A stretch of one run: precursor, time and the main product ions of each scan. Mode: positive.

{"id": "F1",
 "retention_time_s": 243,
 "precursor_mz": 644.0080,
 "mzs": [228.9485, 237.1225, 355.2089, 360.1522, 399.1236, 412.2906, 430.1853, 523.5768, 559.0018, 580.5467, 611.5944, 623.1720, 632.2298, 644.0131],
 "intensities": [10, 14, 13, 9, 10, 13, 10, 12, 12, 10, 9, 9, 11, 100]}

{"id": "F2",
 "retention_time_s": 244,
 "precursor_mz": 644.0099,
 "mzs": [198.0871, 237.0517, 246.1286, 274.1410, 288.9526, 345.1419, 346.0283, 419.0360, 450.3362, 491.1755, 615.1182, 641.0526, 641.6368, 644.0080],
 "intensities": [12, 12, 10, 11, 10, 10, 10, 10, 9, 13, 9, 16, 11, 100]}

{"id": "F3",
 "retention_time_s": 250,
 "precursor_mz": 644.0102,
 "mzs": [133.1026, 154.9504, 166.0506, 297.1606, 337.1659, 382.1021, 403.2238, 442.1733, 539.6848, 548.1870, 608.2846, 635.6002, 641.0040, 644.0077],
 "intensities": [8, 9, 8, 8, 10, 8, 8, 8, 11, 10, 11, 9, 9, 100]}

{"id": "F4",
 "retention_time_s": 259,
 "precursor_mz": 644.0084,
 "mzs": [86.0942, 118.0781, 266.9259, 302.1059, 317.0638, 337.0674, 448.2909, 495.1233, 522.5200, 522.9996, 602.9930, 641.0064, 641.5040, 644.0126],
 "intensities": [7, 10, 9, 7, 8, 8, 7, 7, 8, 9, 9, 12, 9, 100]}

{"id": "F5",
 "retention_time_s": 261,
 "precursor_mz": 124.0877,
 "mzs": [83.0625, 84.0403, 99.9562, 124.0865],
 "intensities": [5, 6, 6, 100]}

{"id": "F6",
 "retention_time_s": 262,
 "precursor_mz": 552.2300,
 "mzs": [246.0825, 395.2280, 413.2382, 414.2361, 429.0849, 431.2518, 449.2531, 493.1856, 494.1933, 511.1981, 512.1972, 513.2037, 529.2132, 530.2222],
 "intensities": [9, 33, 57, 24, 8, 40, 12, 13, 22, 38, 14, 7, 100, 28]}

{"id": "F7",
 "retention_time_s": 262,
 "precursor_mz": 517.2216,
 "mzs": [93.0654, 133.0603, 137.0238, 137.0584, 142.9383, 160.9499, 178.1671, 293.1375, 362.1845, 407.2034, 468.3008, 510.6501, 515.3044, 517.2244],
 "intensities": [9, 7, 6, 8, 100, 23, 7, 7, 9, 11, 7, 9, 7, 57]}

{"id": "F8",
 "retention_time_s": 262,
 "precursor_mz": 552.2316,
 "mzs": [251.1040, 395.2279, 413.2375, 414.2433, 431.2434, 449.2627, 493.1895, 494.1979, 511.2068, 512.1967, 529.2161, 530.1766, 530.2175, 531.2112],
 "intensities": [10, 20, 30, 15, 31, 9, 17, 9, 42, 10, 100, 8, 39, 18]}

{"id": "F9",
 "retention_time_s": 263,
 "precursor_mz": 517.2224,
 "mzs": [99.0818, 142.9374, 160.9506, 161.1369, 219.0618, 253.1017, 269.1556, 277.1942, 279.1285, 350.4228, 455.5440, 465.0146, 493.1270, 517.2209],
 "intensities": [10, 100, 15, 9, 11, 10, 11, 10, 10, 11, 10, 12, 10, 55]}

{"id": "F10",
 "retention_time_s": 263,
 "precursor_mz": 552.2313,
 "mzs": [161.1317, 395.2248, 396.2313, 413.2390, 414.2417, 431.2511, 432.2576, 449.2560, 493.1932, 511.2025, 512.2070, 529.2155, 530.2231, 531.2101],
 "intensities": [6, 6, 9, 42, 7, 15, 6, 8, 24, 30, 15, 100, 16, 6]}

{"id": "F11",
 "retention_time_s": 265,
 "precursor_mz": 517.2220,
 "mzs": [93.0705, 142.9373, 144.9334, 187.0424, 267.0501, 274.9290, 287.9268, 340.0608, 357.2828, 399.3313, 401.3376, 435.2590, 515.2885, 517.2176],
 "intensities": [7, 100, 12, 6, 6, 7, 6, 6, 9, 8, 9, 9, 6, 61]}

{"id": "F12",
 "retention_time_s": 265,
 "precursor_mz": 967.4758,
 "mzs": [209.0518, 379.2500, 392.3210, 397.0214, 397.2375, 397.2756, 398.2746, 440.2422, 495.2334, 529.2203, 574.1343, 670.3351, 675.2147, 931.7071],
 "intensities": [11, 11, 23, 11, 15, 100, 30, 10, 14, 10, 11, 11, 11, 10]}

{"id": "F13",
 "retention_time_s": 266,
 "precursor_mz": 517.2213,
 "mzs": [118.0491, 142.9378, 261.2375, 323.1669, 326.1429, 331.9786, 357.2735, 358.2870, 417.3457, 435.2507, 484.7707, 496.2157, 499.2174, 517.2251],
 "intensities": [8, 100, 7, 6, 9, 6, 10, 6, 6, 10, 9, 7, 11, 62]}

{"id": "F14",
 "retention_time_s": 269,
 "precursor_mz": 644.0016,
 "mzs": [132.9890, 166.0851, 225.0966, 307.9284, 309.1183, 330.6869, 336.8932, 435.1606, 507.2180, 517.2162, 586.8101, 603.5910, 633.6957, 644.0084],
 "intensities": [10, 10, 10, 9, 9, 10, 9, 10, 9, 10, 12, 11, 10, 100]}

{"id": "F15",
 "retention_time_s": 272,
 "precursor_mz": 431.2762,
 "mzs": [119.0847, 134.0436, 145.0995, 273.2301, 301.1699, 355.2658, 375.0241, 381.1856, 394.2470, 411.2269, 428.7409, 429.2265, 429.2655, 431.2751],
 "intensities": [1, 1, 2, 1, 2, 3, 1, 1, 1, 3, 2, 3, 4, 100]}

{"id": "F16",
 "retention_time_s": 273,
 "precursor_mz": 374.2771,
 "mzs": [145.1009, 159.1164, 185.1328, 199.1485, 213.1636, 227.1801, 239.1794, 245.1533, 254.2034, 337.2517, 355.2633, 356.2673, 357.2715, 374.2771],
 "intensities": [5, 7, 5, 5, 7, 5, 10, 7, 6, 5, 100, 31, 3, 9]}

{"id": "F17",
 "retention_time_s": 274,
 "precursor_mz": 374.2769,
 "mzs": [145.1010, 159.1163, 185.1322, 199.1481, 213.1637, 227.1794, 239.1794, 245.1538, 254.2039, 337.2522, 355.2634, 356.2656, 357.2693, 374.2774],
 "intensities": [5, 7, 5, 5, 6, 5, 10, 7, 7, 5, 100, 28, 4, 11]}

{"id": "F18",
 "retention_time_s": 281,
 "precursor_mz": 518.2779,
 "mzs": [395.2235, 413.2355, 414.2257, 431.2420, 432.2583, 449.2582, 450.2614, 467.2096, 467.2657, 468.2736, 481.2881, 490.3141, 495.2632, 496.2755],
 "intensities": [23, 35, 12, 42, 14, 45, 23, 11, 100, 30, 13, 9, 65, 21]}

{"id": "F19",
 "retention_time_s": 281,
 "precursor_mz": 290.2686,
 "mzs": [118.0855, 144.1013, 158.0791, 166.9306, 205.1168, 220.0261, 228.8941, 230.1217, 242.2500, 272.2633, 279.9247, 290.2654],
 "intensities": [12, 11, 9, 5, 7, 5, 5, 8, 34, 6, 7, 100]}

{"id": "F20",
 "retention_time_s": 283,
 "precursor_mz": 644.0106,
 "mzs": [110.0691, 200.9986, 238.1311, 253.1015, 282.9107, 301.1260, 372.0928, 403.1674, 433.2643, 436.1192, 465.4946, 623.0316, 636.0124, 644.0120],
 "intensities": [9, 10, 9, 9, 9, 9, 10, 8, 9, 8, 11, 9, 9, 100]}

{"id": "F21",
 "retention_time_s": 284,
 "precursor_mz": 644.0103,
 "mzs": [347.9361, 368.3481, 415.2988, 430.1891, 449.0072, 468.5384, 475.3402, 510.6225, 538.5443, 544.3259, 592.7329, 626.9908, 642.3718, 644.0082],
 "intensities": [11, 10, 8, 9, 9, 10, 10, 8, 10, 9, 7, 7, 8, 100]}

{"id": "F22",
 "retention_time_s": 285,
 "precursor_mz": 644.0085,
 "mzs": [138.0934, 205.1266, 209.1319, 236.9693, 295.2307, 299.1346, 390.1467, 433.0502, 492.5163, 497.0795, 505.6013, 641.3311, 641.4173, 644.0087],
 "intensities": [8, 9, 9, 11, 8, 10, 8, 8, 9, 9, 8, 9, 8, 100]}

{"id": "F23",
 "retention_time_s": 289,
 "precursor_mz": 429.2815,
 "mzs": [99.0499, 117.0760, 133.0619, 203.1538, 213.1672, 225.0326, 270.1168, 279.0544, 279.1071, 306.9257, 410.3096, 413.2417, 413.3046, 429.2852],
 "intensities": [13, 8, 7, 9, 11, 7, 9, 8, 8, 11, 9, 8, 16, 100]}

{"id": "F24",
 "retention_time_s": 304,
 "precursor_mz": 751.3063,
 "mzs": [167.9765, 224.1276, 271.1353, 303.1172, 324.8562, 326.9812, 328.7950, 437.1941, 438.1959, 439.1905, 478.2506, 542.2842, 700.0093, 747.9135],
 "intensities": [6, 5, 6, 5, 6, 5, 5, 100, 20, 11, 6, 7, 5, 6]}

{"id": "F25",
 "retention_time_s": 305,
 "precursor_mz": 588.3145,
 "mzs": [100.0510, 188.0911, 211.1248, 285.2106, 285.2440, 286.2603, 343.1653, 403.1831, 466.2336, 504.2722, 552.2858, 570.2990, 586.0404, 588.3131],
 "intensities": [11, 23, 13, 11, 28, 23, 100, 12, 18, 30, 11, 29, 25, 22]}

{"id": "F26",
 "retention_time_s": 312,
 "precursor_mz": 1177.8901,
 "mzs": [195.1398, 215.1815, 275.2026, 339.2690, 357.2813, 358.2831, 359.2899, 375.2910, 376.2971, 749.5716, 785.5966, 786.5986, 787.6008, 788.6078],
 "intensities": [2, 2, 3, 3, 100, 24, 3, 11, 2, 2, 31, 18, 4, 1]}

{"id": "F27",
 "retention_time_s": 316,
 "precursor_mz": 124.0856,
 "mzs": [84.9594, 99.9451, 124.0862],
 "intensities": [3, 4, 100]}

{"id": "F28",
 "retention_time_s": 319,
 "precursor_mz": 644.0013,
 "mzs": [139.0732, 203.0872, 217.1948, 298.0319, 337.0902, 354.1285, 415.2510, 437.1079, 473.0914, 494.0258, 579.9616, 618.2800, 641.0081, 641.0760],
 "intensities": [68, 65, 68, 89, 100, 78, 73, 86, 97, 92, 68, 76, 84, 89]}

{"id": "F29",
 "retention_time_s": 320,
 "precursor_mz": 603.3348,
 "mzs": [140.0698, 188.0891, 206.0992, 287.0817, 289.1884, 299.2598, 300.2583, 341.3047, 433.1728, 462.2375, 518.2893, 566.3058, 584.3156, 603.3259],
 "intensities": [10, 29, 9, 9, 10, 100, 27, 17, 8, 8, 43, 47, 41, 15]}

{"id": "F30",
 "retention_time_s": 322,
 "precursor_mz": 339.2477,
 "mzs": [95.0817, 127.1150, 155.1005, 159.0019, 214.0661, 221.1185, 223.1360, 293.0178, 293.1298, 303.1697, 305.9362, 320.6776, 337.0425, 337.1051],
 "intensities": [8, 5, 5, 5, 5, 5, 5, 5, 9, 5, 6, 5, 5, 100]}

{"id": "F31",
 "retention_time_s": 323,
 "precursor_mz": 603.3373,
 "mzs": [122.0567, 140.0684, 188.0921, 206.0992, 220.0424, 299.2549, 300.2637, 500.2766, 518.2879, 519.2903, 548.2920, 566.3060, 584.3186, 603.3297],
 "intensities": [17, 12, 59, 19, 20, 100, 26, 13, 84, 17, 23, 27, 34, 43]}

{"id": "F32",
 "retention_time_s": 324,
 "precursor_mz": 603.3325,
 "mzs": [140.0695, 188.0905, 189.0988, 220.0353, 299.2583, 300.2645, 500.2737, 518.2932, 519.2839, 566.2711, 566.3137, 567.3124, 584.3129, 603.3291],
 "intensities": [24, 79, 12, 21, 100, 18, 16, 61, 12, 21, 27, 14, 26, 32]}

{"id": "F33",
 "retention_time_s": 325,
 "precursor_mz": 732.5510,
 "mzs": [117.0926, 141.0735, 184.0765, 198.0239, 251.2821, 266.2508, 303.1428, 349.2584, 386.3367, 399.0154, 522.9548, 729.4027, 730.4514, 732.5551],
 "intensities": [37, 24, 25, 25, 31, 27, 28, 25, 27, 27, 30, 27, 25, 100]}

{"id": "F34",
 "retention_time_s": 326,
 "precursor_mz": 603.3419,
 "mzs": [122.0594, 170.0792, 188.0907, 206.1024, 294.0764, 299.2563, 300.2679, 500.2682, 518.2888, 519.2849, 566.3043, 567.3287, 584.3184, 603.3387],
 "intensities": [21, 19, 77, 16, 20, 100, 15, 16, 22, 16, 19, 21, 15, 26]}

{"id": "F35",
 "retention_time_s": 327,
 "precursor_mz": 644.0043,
 "mzs": [146.0289, 170.0838, 290.1075, 316.1847, 337.2815, 338.2720, 367.2132, 485.2287, 499.8535, 556.1865, 602.0303, 609.0352, 638.8149, 644.0051],
 "intensities": [11, 11, 9, 10, 12, 11, 11, 11, 14, 13, 9, 9, 9, 100]}

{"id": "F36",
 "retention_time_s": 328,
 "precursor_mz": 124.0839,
 "mzs": [83.0615, 124.0873],
 "intensities": [3, 100]}

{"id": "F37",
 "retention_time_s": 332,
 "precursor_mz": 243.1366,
 "mzs": [85.0274, 89.0442, 123.0956, 143.0678, 160.8725, 162.0106, 176.0470, 201.0890, 208.9277, 243.1362],
 "intensities": [7, 8, 8, 7, 6, 5, 8, 7, 5, 100]}

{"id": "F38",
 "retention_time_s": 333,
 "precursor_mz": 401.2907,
 "mzs": [99.9790, 133.9603, 182.9749, 185.0229, 247.9113, 288.9330, 338.9987, 368.0423, 376.9999, 381.0117, 399.2391, 399.3001, 399.3336, 401.2848],
 "intensities": [7, 8, 5, 6, 6, 5, 7, 7, 6, 6, 12, 22, 15, 100]}

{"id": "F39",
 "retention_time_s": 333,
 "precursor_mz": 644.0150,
 "mzs": [188.0912, 243.0183, 285.3338, 300.8440, 317.0653, 330.9424, 432.0061, 521.2798, 536.9736, 592.7929, 611.1678, 623.3936, 642.5041, 644.0092],
 "intensities": [9, 14, 13, 11, 14, 11, 11, 11, 13, 13, 10, 10, 9, 100]}

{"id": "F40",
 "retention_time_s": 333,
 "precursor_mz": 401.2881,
 "mzs": [85.0326, 185.0975, 217.0893, 226.0399, 245.9637, 282.8470, 359.2542, 366.9714, 369.0149, 383.2991, 390.6796, 399.2108, 399.3094, 401.2898],
 "intensities": [4, 4, 4, 4, 4, 4, 4, 4, 5, 4, 4, 4, 5, 100]}

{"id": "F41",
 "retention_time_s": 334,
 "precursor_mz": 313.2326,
 "mzs": [105.0115, 105.0333, 148.0864, 149.0597, 150.0569, 184.0464, 207.0200, 245.0627, 247.0440, 258.0931, 289.2930, 295.1593, 311.1427, 313.2318],
 "intensities": [6, 6, 12, 55, 7, 9, 10, 8, 8, 10, 6, 8, 7, 100]}

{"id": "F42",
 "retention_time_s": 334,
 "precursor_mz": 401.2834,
 "mzs": [82.9454, 128.9568, 133.0630, 176.9909, 197.0568, 202.0130, 211.9047, 270.0867, 319.0394, 330.0875, 337.1081, 376.0500, 399.3069, 401.2890],
 "intensities": [7, 7, 13, 6, 5, 5, 5, 6, 6, 5, 6, 6, 20, 100]}

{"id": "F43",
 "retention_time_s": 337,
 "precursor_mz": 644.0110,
 "mzs": [165.0331, 188.0877, 190.9476, 296.1207, 309.1780, 328.0693, 413.1294, 557.2811, 580.3062, 593.3008, 598.3200, 601.0137, 641.3130, 644.0206],
 "intensities": [12, 7, 7, 7, 9, 8, 7, 15, 8, 7, 8, 10, 8, 100]}

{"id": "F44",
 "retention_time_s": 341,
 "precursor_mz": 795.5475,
 "mzs": [184.0708, 212.9482, 219.0318, 325.1788, 427.1837, 433.2391, 473.9362, 538.4734, 538.5287, 539.5148, 616.3467, 754.5460, 791.6032, 795.5453],
 "intensities": [3, 3, 3, 3, 3, 3, 3, 3, 7, 3, 3, 3, 5, 100]}

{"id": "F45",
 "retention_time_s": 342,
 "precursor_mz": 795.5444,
 "mzs": [122.8627, 158.9635, 247.9190, 402.0331, 437.2047, 440.2661, 538.4855, 553.2978, 604.0967, 660.3246, 710.6643, 791.6056, 792.5990, 795.5429],
 "intensities": [3, 2, 2, 2, 2, 2, 3, 2, 2, 3, 3, 4, 4, 100]}

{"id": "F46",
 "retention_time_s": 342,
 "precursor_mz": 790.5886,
 "mzs": [118.0992, 168.0389, 184.0721, 233.1743, 260.1409, 299.1397, 301.1106, 327.2857, 328.1894, 437.2445, 451.3451, 556.2792, 788.6309, 790.5934],
 "intensities": [30, 52, 71, 27, 19, 17, 17, 24, 22, 17, 19, 16, 18, 100]}

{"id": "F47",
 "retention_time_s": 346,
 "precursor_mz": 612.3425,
 "mzs": [122.0592, 140.0704, 152.0710, 188.0951, 206.0993, 220.0371, 313.2737, 528.3115, 532.3077, 533.2996, 580.3277, 581.3348, 598.3271, 612.3494],
 "intensities": [12, 18, 15, 24, 10, 9, 100, 26, 15, 10, 17, 9, 44, 21]}

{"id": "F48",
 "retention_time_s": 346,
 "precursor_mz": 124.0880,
 "mzs": [83.0600, 84.9557, 124.0864],
 "intensities": [2, 3, 100]}

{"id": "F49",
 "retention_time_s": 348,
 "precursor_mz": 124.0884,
 "mzs": [95.0913, 113.9653, 124.0867],
 "intensities": [4, 4, 100]}

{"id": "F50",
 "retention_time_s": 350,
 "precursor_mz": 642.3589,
 "mzs": [188.0914, 192.9634, 206.1062, 220.0385, 294.0825, 320.7986, 339.2876, 397.0050, 473.0071, 531.2996, 557.2818, 558.3260, 624.3483, 642.3618],
 "intensities": [25, 21, 32, 29, 27, 24, 100, 24, 20, 21, 34, 45, 23, 70]}

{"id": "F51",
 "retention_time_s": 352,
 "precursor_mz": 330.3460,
 "mzs": [99.0803, 140.9853, 142.9467, 149.0639, 228.0480, 240.2704, 243.1336, 255.2092, 263.8145, 301.1633, 312.3390, 317.0226],
 "intensities": [68, 62, 40, 100, 70, 66, 55, 57, 47, 36, 51, 60]}

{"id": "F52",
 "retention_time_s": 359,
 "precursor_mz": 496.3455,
 "mzs": [83.0833, 86.0945, 124.9989, 184.0736, 184.1158, 185.0798, 245.1018, 284.7806, 308.2713, 313.2715, 337.2068, 353.1821, 393.2347, 437.2024],
 "intensities": [9, 8, 9, 100, 10, 24, 10, 9, 9, 18, 11, 8, 9, 9]}

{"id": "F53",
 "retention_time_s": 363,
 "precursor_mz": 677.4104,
 "mzs": [138.0516, 302.1633, 335.0142, 405.2479, 450.8255, 536.5381, 538.5254, 539.5187, 567.1326, 577.2180, 588.2338, 631.4039, 636.5228, 677.4082],
 "intensities": [10, 9, 11, 12, 10, 10, 32, 14, 10, 11, 16, 25, 15, 100]}

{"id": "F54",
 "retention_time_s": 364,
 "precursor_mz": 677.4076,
 "mzs": [144.1016, 174.0346, 250.8655, 292.9716, 355.1650, 355.2079, 379.2858, 413.0736, 538.5110, 539.5244, 573.3576, 619.1014, 652.6118, 677.4073],
 "intensities": [11, 10, 11, 10, 11, 10, 13, 11, 22, 18, 10, 10, 11, 100]}

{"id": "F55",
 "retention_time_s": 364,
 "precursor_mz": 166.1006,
 "mzs": [84.9599, 107.0555, 124.0605, 124.0861, 138.0956, 141.0216, 143.9981, 148.0915, 149.0828, 162.0091, 166.0968],
 "intensities": [16, 9, 5, 73, 8, 6, 8, 6, 4, 16, 100]}

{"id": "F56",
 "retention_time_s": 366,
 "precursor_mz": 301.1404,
 "mzs": [118.9965, 128.1460, 132.9607, 215.0920, 254.2410, 254.2812, 256.0930, 266.2525, 271.8132, 273.0164, 282.2770, 289.0943, 299.2523, 301.1382],
 "intensities": [8, 8, 8, 7, 9, 7, 6, 7, 10, 10, 11, 7, 9, 100]}

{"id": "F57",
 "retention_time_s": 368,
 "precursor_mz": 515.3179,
 "mzs": [85.1016, 86.0938, 104.1055, 115.0733, 242.9506, 266.8665, 275.1552, 333.2080, 365.0993, 459.2029, 459.2476, 498.9976, 511.1232, 515.3218],
 "intensities": [7, 6, 32, 7, 8, 6, 9, 9, 10, 8, 38, 7, 7, 100]}

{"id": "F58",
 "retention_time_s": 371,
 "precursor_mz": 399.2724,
 "mzs": [101.0212, 133.0654, 133.0983, 135.0802, 194.9107, 203.0706, 224.9339, 234.9070, 274.7035, 316.9853, 325.0994, 341.2735, 383.3552, 399.2711],
 "intensities": [6, 11, 8, 10, 6, 8, 8, 7, 8, 11, 7, 6, 8, 100]}

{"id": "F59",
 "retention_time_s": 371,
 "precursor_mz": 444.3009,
 "mzs": [83.0841, 117.0927, 175.0330, 184.0731, 189.0113, 247.0898, 262.0360, 288.1194, 316.1443, 371.1813, 389.1852, 424.3456, 441.0404, 444.3015],
 "intensities": [32, 33, 24, 26, 28, 27, 25, 35, 24, 25, 24, 37, 32, 100]}

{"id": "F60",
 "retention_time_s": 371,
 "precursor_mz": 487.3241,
 "mzs": [154.0422, 155.0076, 162.1005, 162.1189, 175.0315, 192.1024, 300.2511, 313.2830, 324.1368, 330.0196, 341.1965, 466.2719, 485.3461, 487.3221],
 "intensities": [10, 13, 10, 12, 8, 11, 9, 13, 14, 9, 9, 11, 11, 100]}

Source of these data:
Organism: Homo sapiens
Mass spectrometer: impact
Sample: time: day 24; material: feces; clinical group: healthy; extract: ethanol-water (9:1); method: C18 reverse phase, ESI positive, Maxis Impact HD
Title: Malawi Legume Study
MassIVE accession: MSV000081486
